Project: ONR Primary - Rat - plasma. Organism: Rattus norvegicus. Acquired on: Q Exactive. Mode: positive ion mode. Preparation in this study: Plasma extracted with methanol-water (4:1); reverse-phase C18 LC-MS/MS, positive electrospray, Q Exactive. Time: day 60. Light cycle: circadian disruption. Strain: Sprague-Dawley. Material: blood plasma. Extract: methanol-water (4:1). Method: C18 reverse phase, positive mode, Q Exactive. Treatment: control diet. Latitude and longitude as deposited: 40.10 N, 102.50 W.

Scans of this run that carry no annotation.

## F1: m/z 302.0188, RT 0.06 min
112.0995:100 70.0653:15 302.0183:14 157.0062:7 114.9352:5 90.9474:5 72.9372:5 97.0758:5 71.9296:5 99.9480:4 117.9585:4 174.0083:4 216.2701:3 99.0915:3 116.9513:3 102.0553:3 84.9597:3 256.9431:3

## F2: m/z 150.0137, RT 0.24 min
120.0032:100 62.9821:93 150.0139:60 82.9450:41 128.0191:10 80.9479:10 105.0033:2 100.0242:2

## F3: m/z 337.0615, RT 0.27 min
337.0614:100 204.0243:30 132.0031:18 279.0559:17 203.0765:16 140.0681:11 175.0452:9 146.0187:7 138.0525:7 247.0664:7 221.0871:6 217.0558:6 178.0086:6 233.0509:5 80.9480:5 164.0292:4 62.9821:4 261.0459:4

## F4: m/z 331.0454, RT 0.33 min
287.0544:100 243.0650:71 331.0483:67 225.0546:65 56.9652:50 269.0442:41 305.0651:34 199.0751:25 261.0755:15 217.0859:13 164.0229:12 125.1073:11 201.0543:10 142.0174:9 231.0655:7 200.0227:7 181.0648:7 72.9599:7

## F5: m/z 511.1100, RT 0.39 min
331.0440:100 287.0542:40 243.0652:28 305.0659:16 225.0551:16 269.0443:13 175.1179:4 199.0763:4 56.9653:3 261.0766:3 442.0018:3 349.0543:3 217.0861:3 425.7849:3 301.1056:3

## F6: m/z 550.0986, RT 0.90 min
188.0705:100 205.0972:33 146.0599:23 302.0178:8 112.0992:7 189.0735:5 346.0096:4

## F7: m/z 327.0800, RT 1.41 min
247.1189:100 134.0473:30 149.0710:16 309.9808:7 60.0088:6 58.0091:5 60.0129:5

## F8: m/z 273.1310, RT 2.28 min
273.1304:100 58.0655:27 231.9393:5 190.2206:5 120.1430:5 68.9697:5

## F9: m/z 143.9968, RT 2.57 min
84.9597:100 122.0191:76 120.0235:51 102.9703:26 97.0075:17 120.9808:13 102.9480:5 121.9661:5 78.9972:3 56.9652:2 102.0128:2

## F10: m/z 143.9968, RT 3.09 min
84.9597:100 122.0191:82 120.0235:50 102.9702:22 97.0075:22 120.9806:12 121.9663:7 78.9972:5 134.0117:4 60.9581:3 104.0087:2

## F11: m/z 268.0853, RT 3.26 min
245.0693:100 227.0591:44 263.0796:38 227.0230:6 171.0331:5 112.8541:4 109.9349:4 56.9653:4

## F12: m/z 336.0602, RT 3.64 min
336.0616:100 75.1073:9

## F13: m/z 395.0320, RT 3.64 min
385.0476:100 367.0381:54 313.0450:7 270.9818:6 90.8829:6

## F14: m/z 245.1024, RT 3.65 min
165.0911:100 245.1028:58 173.0581:30 137.0960:8 225.1488:6

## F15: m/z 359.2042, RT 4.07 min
359.2041:100 313.1978:12 174.9226:9 300.6893:8 287.0797:8 215.0891:8 154.9361:7 138.9259:7 230.1656:7

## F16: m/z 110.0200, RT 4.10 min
87.0041:100 96.0092:11 67.0545:5 77.9988:5

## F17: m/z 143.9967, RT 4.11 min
122.0191:100 84.9597:84 120.0235:48 97.0076:25 121.9661:21 102.9702:21 120.9807:11 79.0180:7 60.9580:5 88.0233:5 78.9970:2 56.9651:2 134.0121:2 98.0968:2

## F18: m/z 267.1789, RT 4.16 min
267.1788:100 207.1463:24 83.0216:19 204.1742:9 84.0806:8 220.8832:7 220.9046:4 119.0005:4 155.9273:4 61.0231:3

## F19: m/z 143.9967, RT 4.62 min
122.0192:100 84.9598:80 121.9661:52 120.0236:41 97.0076:21 102.9704:18 79.0181:14 120.9806:10 60.9581:7 120.9650:6 88.0232:6 62.9294:5 103.9556:3 134.0119:2 102.0131:2

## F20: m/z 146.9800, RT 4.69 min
123.9643:100 124.0150:36 64.9276:14 122.0193:8 105.9536:6 130.0286:6 102.9892:5 119.0856:4 142.0261:3 123.0226:3 112.9065:2 128.9508:2 55.9348:2 105.0697:2 76.8883:2 117.0695:2

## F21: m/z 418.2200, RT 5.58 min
119.0854:100 120.0887:71 121.0921:19

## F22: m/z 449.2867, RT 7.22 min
449.2869:100 369.9856:7 431.1488:7 384.8306:7 425.8249:6

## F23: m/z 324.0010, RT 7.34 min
264.9883:100 198.9530:39 324.0003:35 239.0082:22 105.0426:10 282.9978:10 212.9699:9 196.9989:8 196.9377:8 251.9812:7 254.8725:6 81.9360:5 83.0649:5 83.1011:5 55.0545:5

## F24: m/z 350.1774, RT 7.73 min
309.1503:100 327.1614:93 307.1351:43 310.1528:14 328.1647:12 305.1191:12 325.1436:10 257.0804:4 90.9481:3 105.0910:3 90.9958:2

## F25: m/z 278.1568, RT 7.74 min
278.1568:100 90.9766:7 103.0235:4 57.0701:4 145.1875:4

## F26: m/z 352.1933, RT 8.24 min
329.1772:100 347.1877:54 309.1493:53 307.1350:35 327.1609:29 311.1663:25 330.1789:11 72.9373:9 70.9581:8 90.9477:7 148.9893:7 303.1032:6 302.9979:5 117.0441:5 187.8761:5

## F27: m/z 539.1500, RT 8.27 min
475.1079:100 493.1200:35 419.1169:28 457.0967:22 309.1501:18 476.1112:17 329.1781:8 226.8932:6 327.1611:6 133.8690:5 132.9633:4 54.0573:4

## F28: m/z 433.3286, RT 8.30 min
329.1772:100 347.1880:47 309.1500:15 311.1655:12 327.1611:8 307.1357:7 281.9146:5 285.2642:4 207.8075:3 161.1867:3 57.9550:3

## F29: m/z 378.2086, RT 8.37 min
337.1820:100 355.1924:77 335.1661:48 338.1845:12 333.1508:11 356.1953:10 336.1725:9 353.1778:9 331.1338:3 269.0825:3 72.9372:3 378.2047:3 90.9475:3 257.0830:3 55.9349:3 255.0689:2

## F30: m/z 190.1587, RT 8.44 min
190.1588:100 149.0234:56 172.0867:5 50.0045:3

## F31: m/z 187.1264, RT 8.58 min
187.1231:100 88.0216:62 122.9646:29 123.9638:7 145.9801:6 83.0857:6 63.9278:4

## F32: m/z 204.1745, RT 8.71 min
204.1747:100 113.9637:91 131.9742:50 154.9901:8 72.9373:7 187.1478:5 112.9667:4 90.9476:3 145.1010:2 148.1123:2

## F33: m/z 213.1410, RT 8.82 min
149.9404:100 213.1404:44 131.9297:35 90.9032:9 145.0427:7 129.0477:7 167.9510:6 88.0757:5 172.9564:3 195.1313:3

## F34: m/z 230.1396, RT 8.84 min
230.1408:100 211.1267:17 58.0656:10 148.0868:8 83.0148:8 128.1039:7 69.9583:6 60.0478:6

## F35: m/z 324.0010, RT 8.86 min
264.9879:100 324.0012:23 198.9533:21 239.0081:17 196.9981:17 158.9586:16 212.9691:15 196.9376:12 238.0019:12 112.9296:7 181.9512:7 282.9979:6 265.9906:5 107.0575:4 182.9951:4 105.0424:4 200.9695:4 281.9911:3

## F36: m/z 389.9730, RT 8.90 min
291.9730:100 132.0031:71 389.9765:53 301.9919:52 345.9836:48 146.0189:42 273.9619:41 279.0036:31 321.9822:26 304.9818:13 253.0240:12 149.8990:11 204.9405:9 319.8837:8 56.9149:5

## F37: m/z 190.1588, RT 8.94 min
190.1589:100 149.0231:11 183.0538:2 149.0818:2 87.0983:2 101.9438:1 127.9349:1

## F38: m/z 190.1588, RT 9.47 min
190.1588:100 149.0231:23 98.9300:5 53.9969:4 57.9919:4

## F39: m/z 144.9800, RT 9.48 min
121.9661:100 62.9294:21 103.9555:11 144.9821:3

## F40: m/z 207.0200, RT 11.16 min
115.9641:100 133.9745:41 184.0016:11 116.9716:3 156.9899:3 79.0025:2 136.1008:2 89.1030:2

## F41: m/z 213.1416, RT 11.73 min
213.1416:100 149.9403:41 145.0429:28 195.1308:21 129.0480:17 131.9297:6 179.1000:6 131.0269:4 138.0242:3 87.9122:3 54.9446:3

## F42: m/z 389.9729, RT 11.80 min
291.9724:100 132.0032:73 345.9833:59 301.9922:51 146.0186:48 279.0037:45 273.9612:45 389.9734:34 321.9832:31 90.9767:27 304.9800:25 149.8986:24 222.9512:16 218.9563:14 253.0240:13 204.9410:13 251.9923:12 104.9922:10

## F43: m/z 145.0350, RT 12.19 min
122.0192:100 121.9661:48 97.0076:10 62.9295:9 84.9598:8 103.9552:5 78.9971:2
